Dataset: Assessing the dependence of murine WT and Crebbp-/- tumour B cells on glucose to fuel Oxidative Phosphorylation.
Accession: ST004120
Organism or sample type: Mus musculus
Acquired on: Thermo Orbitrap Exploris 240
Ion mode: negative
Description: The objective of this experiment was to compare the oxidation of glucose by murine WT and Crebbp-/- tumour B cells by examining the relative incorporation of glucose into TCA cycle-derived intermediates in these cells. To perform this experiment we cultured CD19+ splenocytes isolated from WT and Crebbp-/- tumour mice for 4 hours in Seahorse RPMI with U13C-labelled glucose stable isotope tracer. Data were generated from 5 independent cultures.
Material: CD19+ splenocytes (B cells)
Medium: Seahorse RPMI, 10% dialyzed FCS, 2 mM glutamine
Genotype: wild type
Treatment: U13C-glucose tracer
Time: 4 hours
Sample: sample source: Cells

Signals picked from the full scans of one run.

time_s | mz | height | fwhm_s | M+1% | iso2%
135 | 182.964 | 3.9e5 | 256 | - | -
135 | 106.041 | 1.6e5 | 7 | - | -
135 | 91.030 | 4.1e4 | 32 | - | -
136 | 100.946 | 2.8e5 | 15 | - | -
136 | 108.996 | 2.5e5 | 20 | - | -
136 | 76.988 | 6.2e4 | 16 | - | -
136 | 432.024 | 3.8e4 | 24 | - | -
137 | 410.042 | 9.4e4 | 34 | - | -
137 | 220.936 | 8.6e4 | 35 | - | -
137 | 491.991 | 4.7e4 | 26 | - | -
137 | 91.022 | 5.7e5 | 5 | - | -
137 | 115.004 | 4.3e5 | 5 | - | -
137 | 603.119 | 5.0e4 | 7 | - | -
138 | 470.009 | 8.5e4 | 31 | - | -
138 | 75.018 | 4.5e4 | 6 | - | -
138 | 78.919 | 3.3e4 | 26 | - | -
139 | 165.021 | 1.4e5 | 20 | - | -
139 | 194.906 | 9.9e4 | 33 | - | -
139 | 275.935 | 3.6e4 | 29 | - | -
140 | 282.995 | 4.9e4 | 75 | - | -
141 | 199.134 | 1.5e5 | 25 | - | -
141 | 224.028 | 3.9e4 | 56 | - | -
142 | 73.030 | 4.4e5 | 11 | - | -
142 | 297.280 | 8.0e4 | 20 | - | -
142 | 211.170 | 6.7e4 | 18 | - | -
142 | 95.070 | 4.7e4 | 25 | - | -
142 | 167.037 | 3.3e4 | 15 | - | -
143 | 241.217 | 5.4e5 | 29 | - | -
143 | 205.160 | 3.4e5 | 23 | - | -
143 | 258.921 | 1.1e5 | 29 | - | -
143 | 82.043 | 5.3e4 | 9 | - | -
143 | 169.060 | 5.1e4 | 111 | - | -
143 | 226.036 | 4.4e4 | 32 | - | -
144 | 225.186 | 1.2e5 | 21 | - | -
144 | 227.165 | 9.1e4 | 30 | - | -
144 | 175.124 | 9.0e4 | 26 | - | -
144 | 108.009 | 5.8e4 | 25 | - | -
144 | 191.119 | 5.5e4 | 22 | - | -
144 | 199.007 | 5.2e4 | 15 | - | -
144 | 444.199 | 5.2e4 | 35 | - | -
144 | 287.008 | 3.5e4 | 13 | - | -
145 | 281.249 | 6.9e5 | 32 | 19 | -
145 | 115.004 | 5.0e5 | 9 | - | -
145 | 269.249 | 4.8e5 | 29 | 27 | -
145 | 158.127 | 3.1e5 | 20 | - | -
145 | 143.108 | 2.0e5 | 23 | - | -
145 | 175.002 | 1.6e5 | 8 | - | -
145 | 108.082 | 1.1e5 | 25 | - | -
145 | 183.139 | 8.4e4 | 31 | - | -
145 | 241.181 | 8.3e4 | 28 | - | -
145 | 159.007 | 7.8e4 | 7 | - | -
145 | 309.280 | 4.9e4 | 25 | - | -
145 | 145.004 | 4.7e4 | 13 | - | -
145 | 325.311 | 3.6e4 | 27 | - | -
145 | 118.993 | 3.4e4 | 17 | - | -
146 | 199.170 | 2.8e5 | 24 | - | -
146 | 213.186 | 2.7e5 | 20 | 16 | -
146 | 171.139 | 2.6e5 | 26 | 14 | -
146 | 141.092 | 2.0e5 | 22 | - | -
146 | 74.025 | 1.3e5 | 32 | - | -
146 | 169.123 | 1.3e5 | 27 | - | -
146 | 163.015 | 1.0e5 | 26 | - | -
146 | 242.221 | 8.6e4 | 26 | - | -
146 | 153.992 | 8.3e4 | 23 | - | -
146 | 189.132 | 7.2e4 | 24 | - | -
146 | 155.044 | 7.1e4 | 28 | - | -
146 | 163.088 | 6.8e4 | 19 | - | -
146 | 267.233 | 6.7e4 | 15 | - | -
146 | 82.043 | 5.9e4 | 6 | - | -
146 | 222.041 | 5.9e4 | 16 | - | -
146 | 279.233 | 4.8e4 | 22 | - | -
146 | 225.025 | 3.6e4 | 6 | - | -
147 | 135.971 | 6.8e5 | 12 | - | -
147 | 91.022 | 6.1e5 | 240 | - | -
147 | 94.066 | 6.0e5 | 23 | - | -
147 | 136.096 | 4.6e5 | 16 | - | -
147 | 185.155 | 2.7e5 | 25 | 17 | -
147 | 197.155 | 1.7e5 | 25 | 15 | -
147 | 213.150 | 1.3e5 | 24 | - | -
147 | 255.197 | 7.6e4 | 20 | - | -
147 | 146.025 | 7.4e4 | 298 | - | -
147 | 262.145 | 6.7e4 | 19 | - | -
147 | 79.957 | 6.7e4 | 10 | - | -
147 | 220.179 | 5.1e4 | 281 | - | -
147 | 215.165 | 4.6e4 | 11 | - | -
147 | 197.118 | 4.3e4 | 18 | - | -
147 | 244.985 | 3.8e4 | 20 | - | -
147 | 211.134 | 3.5e4 | 11 | - | -
147 | 195.997 | 3.4e4 | 29 | - | -
147 | 123.056 | 3.4e4 | 9 | - | -
148 | 129.092 | 3.0e5 | 17 | 10 | -
148 | 185.118 | 2.3e5 | 22 | - | -
148 | 276.932 | 1.0e5 | 31 | - | -
148 | 177.092 | 8.9e4 | 19 | - | -
148 | 239.202 | 7.7e4 | 21 | - | -
148 | 166.059 | 5.1e4 | 6 | - | -
148 | 298.247 | 4.6e4 | 6 | - | -
148 | 235.170 | 4.1e4 | 56 | - | -
148 | 121.041 | 3.9e4 | 42 | - | -
148 | 190.143 | 3.4e4 | 10 | - | -
149 | 105.046 | 6.7e4 | 18 | - | -
149 | 213.015 | 6.2e4 | 10 | - | -
149 | 277.145 | 4.5e4 | 45 | - | -
149 | 283.228 | 4.1e4 | 21 | - | -
149 | 125.024 | 3.5e4 | 19 | - | -
150 | 133.077 | 1.3e5 | 29 | - | -
150 | 365.088 | 5.6e4 | 15 | - | -
150 | 180.078 | 4.6e4 | 17 | - | -
150 | 199.954 | 4.5e4 | 15 | - | -
150 | 177.056 | 3.5e4 | 17 | - | -
150 | 189.140 | 2.1e5 | 22 | - | -
150 | 213.113 | 1.1e5 | 18 | - | -
150 | 203.155 | 8.8e4 | 18 | - | -
150 | 166.016 | 8.5e4 | 32 | - | -
150 | 147.093 | 5.0e4 | 20 | - | -
150 | 136.090 | 4.6e4 | 29 | - | -
150 | 164.984 | 3.8e4 | 20 | - | -
151 | 198.954 | 2.9e5 | 28 | - | -
151 | 219.114 | 1.3e5 | 9 | - | -
151 | 182.989 | 1.2e5 | 19 | - | -
151 | 197.958 | 7.9e4 | 22 | - | -
151 | 167.054 | 7.8e4 | 12 | - | -
151 | 313.079 | 4.5e4 | 29 | - | -
151 | 326.159 | 4.4e4 | 13 | - | -
151 | 812.544 | 3.7e4 | 50 | - | -
151 | 285.207 | 3.6e4 | 20 | - | -
152 | 154.087 | 2.6e5 | 8 | - | -
152 | 80.012 | 6.5e4 | 15 | - | -
152 | 243.160 | 6.3e4 | 20 | - | -
152 | 246.057 | 5.4e4 | 12 | - | -
152 | 795.557 | 5.1e4 | 11 | - | -
152 | 327.180 | 3.6e4 | 6 | - | -
153 | 763.561 | 4.3e5 | 10 | 57 | -
153 | 339.200 | 3.1e5 | 16 | 23 | -
153 | 171.012 | 2.7e5 | 5 | - | -
153 | 112.986 | 2.3e5 | 16 | - | -
153 | 871.655 | 1.5e5 | 14 | 64 | -
153 | 461.160 | 8.6e4 | 22 | - | -
153 | 83.025 | 8.1e4 | 16 | - | -
153 | 138.988 | 6.6e4 | 13 | - | -
153 | 141.021 | 5.0e4 | 27 | - | -
153 | 347.150 | 3.9e4 | 8 | - | -
153 | 175.098 | 3.8e4 | 5 | - | -
154 | 311.169 | 6.3e5 | 18 | 22 | 7
154 | 873.671 | 3.2e5 | 11 | 58 | 21
154 | 179.989 | 2.6e5 | 16 | - | -
154 | 297.153 | 2.4e5 | 18 | - | -
154 | 265.148 | 1.7e5 | 14 | - | -
154 | 165.021 | 1.6e5 | 15 | - | -
154 | 165.058 | 1.3e5 | 9 | - | -
154 | 342.135 | 1.3e5 | 16 | 31 | -
154 | 235.121 | 1.1e5 | 19 | - | -
154 | 152.072 | 1.0e5 | 11 | - | -
154 | 448.212 | 9.4e4 | 5 | - | -
154 | 210.114 | 9.0e4 | 19 | - | -
154 | 162.982 | 8.4e4 | 22 | - | -
154 | 240.927 | 6.5e4 | 23 | - | -
154 | 418.187 | 6.4e4 | 15 | - | -
154 | 149.072 | 5.7e4 | 17 | - | -
154 | 144.992 | 5.3e4 | 14 | - | -
154 | 255.160 | 5.3e4 | 22 | - | -
154 | 398.182 | 4.8e4 | 7 | - | -
154 | 339.254 | 4.6e4 | 36 | - | -
155 | 381.203 | 6.5e5 | 16 | 19 | -
155 | 239.140 | 6.1e5 | 25 | 14 | -
155 | 325.184 | 6.0e5 | 16 | 21 | -
155 | 115.004 | 5.3e5 | 10 | - | -
155 | 386.182 | 4.2e5 | 9 | 23 | -
155 | 248.080 | 2.4e5 | 6 | - | -
155 | 252.135 | 1.8e5 | 7 | - | -
155 | 325.156 | 1.7e5 | 11 | - | -
155 | 269.103 | 1.7e5 | 15 | - | -
155 | 328.156 | 1.5e5 | 19 | - | -
155 | 194.119 | 1.2e5 | 16 | - | -
155 | 239.093 | 1.1e5 | 14 | - | -
155 | 261.113 | 8.0e4 | 20 | - | -
155 | 497.167 | 8.0e4 | 4 | - | -
155 | 190.016 | 6.8e4 | 13 | - | -
155 | 351.185 | 6.6e4 | 6 | - | -
155 | 267.109 | 6.0e4 | 9 | - | -
155 | 281.151 | 5.7e4 | 26 | - | -
155 | 255.088 | 4.9e4 | 6 | - | -
155 | 492.346 | 4.9e4 | 4 | - | -
156 | 242.176 | 7.0e5 | 4 | - | -
156 | 437.267 | 6.9e5 | 4 | - | -
156 | 582.341 | 6.8e5 | 5 | 30 | -
156 | 227.093 | 3.8e5 | 6 | - | -
156 | 115.030 | 3.7e5 | 25 | - | -
156 | 223.061 | 3.1e5 | 6 | - | -
156 | 241.072 | 3.1e5 | 6 | - | -
156 | 214.135 | 3.1e5 | 21 | - | -
156 | 661.387 | 3.0e5 | 6 | - | -
156 | 464.315 | 2.8e5 | 5 | - | -
156 | 196.025 | 2.4e5 | 21 | - | -
156 | 460.328 | 2.2e5 | 3 | - | -
156 | 254.103 | 1.9e5 | 5 | - | -
156 | 435.251 | 1.8e5 | 5 | - | -
156 | 193.051 | 1.8e5 | 6 | - | -
156 | 225.077 | 1.7e5 | 7 | - | -
156 | 211.098 | 1.6e5 | 5 | - | -
156 | 307.166 | 1.5e5 | 16 | - | -
156 | 293.176 | 1.5e5 | 31 | - | -
156 | 463.283 | 1.5e5 | 4 | - | -
156 | 163.077 | 1.2e5 | 7 | - | -
156 | 162.031 | 1.2e5 | 10 | - | -
156 | 500.278 | 1.2e5 | 4 | - | -
156 | 227.129 | 1.1e5 | 20 | - | -
156 | 79.957 | 1.1e5 | 34 | - | -
156 | 330.171 | 6.4e4 | 22 | - | -
156 | 155.108 | 6.3e4 | 28 | - | -
156 | 221.082 | 5.8e4 | 19 | - | -
156 | 271.192 | 4.7e4 | 25 | - | -
157 | 143.071 | 5.9e5 | 3 | - | -
157 | 452.278 | 5.8e5 | 4 | - | -
157 | 209.046 | 5.7e5 | 3 | - | -
157 | 199.098 | 5.5e5 | 4 | - | -
157 | 135.045 | 4.9e5 | 3 | - | -
157 | 113.061 | 4.6e5 | 4 | - | -
157 | 224.093 | 4.4e5 | 4 | - | -
157 | 99.045 | 3.8e5 | 3 | - | -
157 | 436.283 | 3.8e5 | 5 | - | -
157 | 213.077 | 3.8e5 | 4 | - | -
157 | 260.129 | 3.5e5 | 4 | - | -
157 | 199.061 | 3.3e5 | 4 | - | -
157 | 169.087 | 3.0e5 | 4 | - | -
157 | 215.093 | 2.8e5 | 4 | - | -
157 | 599.320 | 2.8e5 | 3 | - | -
157 | 127.076 | 2.8e5 | 8 | - | -
157 | 155.071 | 2.7e5 | 6 | - | -
157 | 184.062 | 2.5e5 | 6 | - | -
157 | 344.150 | 2.5e5 | 6 | - | -
157 | 187.097 | 2.5e5 | 5 | - | -
157 | 187.134 | 2.4e5 | 4 | - | -
157 | 187.061 | 2.4e5 | 6 | - | -
157 | 197.082 | 2.2e5 | 4 | - | -
157 | 205.051 | 2.2e5 | 5 | - | -
157 | 241.144 | 2.2e5 | 6 | - | -
157 | 185.046 | 1.9e5 | 6 | - | -
157 | 223.109 | 1.8e5 | 5 | - | -
157 | 168.030 | 1.8e5 | 6 | - | -
157 | 397.198 | 1.7e5 | 5 | - | -
157 | 317.124 | 1.7e5 | 6 | - | -
157 | 211.061 | 1.5e5 | 6 | - | -
157 | 215.129 | 1.5e5 | 8 | - | -
157 | 226.930 | 1.4e5 | 6 | - | -
157 | 299.202 | 1.3e5 | 4 | - | -
157 | 173.082 | 1.3e5 | 5 | - | -
157 | 173.046 | 1.3e5 | 10 | - | -
157 | 111.045 | 1.3e5 | 5 | - | -
157 | 196.098 | 1.3e5 | 5 | - | -
157 | 113.024 | 1.3e5 | 5 | - | -
157 | 181.087 | 1.3e5 | 6 | - | -
157 | 179.071 | 1.1e5 | 6 | - | -
157 | 160.015 | 1.1e5 | 7 | - | -
157 | 168.067 | 1.1e5 | 5 | - | -
157 | 229.108 | 1.0e5 | 7 | - | -
157 | 180.103 | 1.0e5 | 7 | - | -
157 | 298.130 | 1.0e5 | 6 | - | -
157 | 125.061 | 1.0e5 | 7 | - | -
157 | 145.051 | 9.4e4 | 6 | - | -
157 | 201.113 | 9.1e4 | 7 | - | -
157 | 196.061 | 8.9e4 | 6 | - | -
157 | 181.051 | 8.6e4 | 6 | - | -
157 | 130.051 | 8.4e4 | 6 | - | -
157 | 210.012 | 8.0e4 | 184 | - | -
157 | 310.130 | 7.5e4 | 8 | - | -
157 | 203.056 | 7.4e4 | 5 | - | -
157 | 298.047 | 7.2e4 | 11 | - | -
157 | 210.077 | 6.7e4 | 12 | - | -
157 | 151.040 | 6.7e4 | 19 | - | -
157 | 301.217 | 6.6e4 | 28 | - | -
157 | 141.029 | 6.0e4 | 17 | - | -
157 | 257.140 | 5.8e4 | 5 | - | -
157 | 164.035 | 5.8e4 | 6 | - | -
157 | 178.054 | 5.7e4 | 12 | - | -
157 | 207.114 | 5.4e4 | 12 | - | -
157 | 252.088 | 5.4e4 | 8 | - | -
158 | 133.992 | 6.0e5 | 3 | - | -
158 | 357.099 | 5.1e5 | 3 | - | -
158 | 143.035 | 3.8e5 | 5 | - | -
158 | 357.061 | 3.3e5 | 3 | - | -
158 | 129.056 | 2.9e5 | 4 | - | -
158 | 201.077 | 1.8e5 | 5 | - | -
158 | 243.087 | 1.8e5 | 5 | - | -
158 | 159.066 | 1.8e5 | 4 | - | -
158 | 600.242 | 1.5e5 | 3 | - | -
158 | 469.744 | 1.3e5 | 4 | - | -
158 | 241.108 | 1.0e5 | 10 | - | -
158 | 156.067 | 9.8e4 | 10 | - | -
158 | 141.056 | 9.4e4 | 6 | - | -
158 | 229.072 | 8.8e4 | 8 | - | -
158 | 396.166 | 8.5e4 | 4 | - | -
158 | 229.144 | 8.3e4 | 6 | - | -
158 | 127.040 | 8.2e4 | 6 | - | -
158 | 270.098 | 8.2e4 | 12 | - | -
158 | 113.036 | 8.1e4 | 6 | - | -
158 | 504.191 | 6.8e4 | 10 | - | -
158 | 107.050 | 5.9e4 | 27 | - | -
158 | 122.025 | 5.4e4 | 9 | - | -
159 | 205.064 | 3.9e5 | 5 | - | -
159 | 448.364 | 2.0e5 | 4 | - | -
159 | 481.247 | 2.0e5 | 4 | 87 | -
159 | 605.258 | 1.8e5 | 5 | - | -
159 | 137.036 | 1.0e5 | 6 | - | -
160 | 224.028 | 4.1e4 | 223 | - | -
160 | 420.170 | 3.5e4 | 14 | - | -
161 | 372.126 | 2.5e5 | 5 | - | -
161 | 195.008 | 9.2e4 | 6 | - | -
161 | 394.108 | 5.7e4 | 7 | - | -
161 | 223.075 | 4.4e4 | 6 | - | -
161 | 454.317 | 4.0e4 | 14 | - | -
161 | 172.098 | 3.6e4 | 6 | - | -
162 | 213.012 | 6.8e4 | 8 | - | -
162 | 254.698 | 5.2e4 | 8 | - | -
162 | 211.010 | 4.7e4 | 233 | - | -
162 | 501.665 | 4.0e4 | 11 | - | -
162 | 357.047 | 2.3e5 | 11 | - | -
162 | 299.259 | 3.6e4 | 151 | - | -
162 | 262.145 | 3.6e4 | 57 | - | -
164 | 344.978 | 3.4e4 | 208 | - | -
166 | 165.058 | 1.1e5 | 25 | - | -
166 | 395.090 | 4.2e4 | 59 | - | -
166 | 235.170 | 3.6e4 | 27 | - | -
168 | 106.041 | 1.6e5 | 7 | - | -
168 | 105.046 | 3.3e4 | 18 | - | -
169 | 90.019 | 1.1e5 | 12 | - | -
170 | 290.029 | 8.5e4 | 58 | - | -
170 | 411.090 | 3.7e4 | 23 | - | -
171 | 632.256 | 1.1e5 | 81 | - | -
171 | 118.051 | 4.7e4 | 25 | - | -
172 | 355.098 | 2.4e5 | 62 | - | -
172 | 505.151 | 3.5e4 | 116 | - | -
173 | 74.025 | 1.1e5 | 13 | - | -
173 | 312.011 | 7.0e4 | 56 | - | -
173 | 133.051 | 4.5e4 | 33 | - | -
174 | 165.021 | 1.2e5 | 69 | - | -
174 | 207.066 | 4.5e4 | 21 | - | -
174 | 159.030 | 3.5e4 | 14 | - | -
175 | 134.061 | 9.7e4 | 10 | - | -
175 | 122.968 | 5.1e4 | 35 | - | -
175 | 633.259 | 3.5e4 | 60 | - | -
176 | 426.286 | 8.2e4 | 19 | - | -
176 | 379.138 | 5.9e4 | 111 | - | -
176 | 185.013 | 5.6e4 | 7 | - | -
176 | 429.191 | 3.9e4 | 10 | - | -
177 | 377.142 | 5.7e5 | 208 | - | -
177 | 527.133 | 3.9e4 | 58 | - | -
177 | 110.976 | 9.3e4 | 9 | - | -
177 | 155.002 | 3.6e4 | 8 | - | -
178 | 73.030 | 5.1e5 | 301 | - | -
178 | 166.058 | 5.5e4 | 27 | - | -
179 | 159.066 | 3.6e5 | 6 | 7 | -
179 | 207.050 | 3.3e4 | 65 | - | -
180 | 166.066 | 3.5e4 | 165 | - | -
183 | 74.025 | 9.9e4 | 7 | - | -
185 | 165.058 | 1.0e5 | 12 | - | -
185 | 189.004 | 3.4e4 | 16 | - | -
185 | 226.036 | 3.3e4 | 87 | - | -
186 | 103.999 | 2.5e5 | 72 | - | -
186 | 355.061 | 8.9e4 | 12 | - | -
187 | 356.029 | 9.5e4 | 8 | - | -
187 | 377.043 | 3.6e4 | 11 | - | -
188 | 188.000 | 1.5e5 | 12 | - | -
188 | 134.047 | 8.7e4 | 15 | - | -
188 | 227.992 | 4.5e4 | 8 | - | -
188 | 461.967 | 3.3e4 | 9 | - | -
188 | 167.015 | 3.3e4 | 13 | - | -
189 | 377.106 | 2.7e5 | 12 | 14 | 11
189 | 332.065 | 3.7e4 | 81 | - | -
190 | 339.983 | 1.5e5 | 13 | - | -
190 | 79.957 | 1.1e5 | 37 | - | -
190 | 167.017 | 7.0e4 | 10 | - | -
190 | 166.023 | 6.1e4 | 13 | - | -
190 | 166.014 | 6.0e4 | 7 | - | -
190 | 588.194 | 4.8e4 | 12 | - | -
190 | 106.981 | 3.9e4 | 13 | - | -
190 | 266.038 | 3.8e4 | 61 | - | -
191 | 74.025 | 1.0e5 | 6 | - | -
191 | 417.960 | 7.3e4 | 12 | - | -
191 | 166.022 | 4.2e4 | 14 | - | -
191 | 82.954 | 3.9e4 | 7 | - | -
191 | 168.025 | 3.4e4 | 8 | - | -
192 | 106.041 | 5.7e5 | 5 | - | -
192 | 109.041 | 1.6e5 | 6 | - | -
192 | 83.025 | 1.4e5 | 5 | - | -
192 | 91.030 | 9.6e4 | 4 | - | -
192 | 82.041 | 5.9e4 | 7 | - | -
192 | 136.052 | 5.0e4 | 5 | - | -
192 | 123.056 | 4.6e4 | 20 | - | -
192 | 105.046 | 4.3e4 | 8 | - | -
192 | 133.052 | 4.2e4 | 7 | - | -
192 | 92.025 | 4.2e4 | 7 | - | -
196 | 196.028 | 5.1e4 | 10 | - | -
197 | 74.025 | 1.0e5 | 8 | - | -
197 | 80.012 | 4.6e4 | 213 | - | -
197 | 681.097 | 3.5e4 | 58 | - | -
198 | 165.058 | 9.3e4 | 9 | - | -
199 | 220.936 | 7.4e4 | 184 | - | -
200 | 106.041 | 2.3e5 | 5 | - | -
200 | 181.051 | 1.7e5 | 13 | - | -
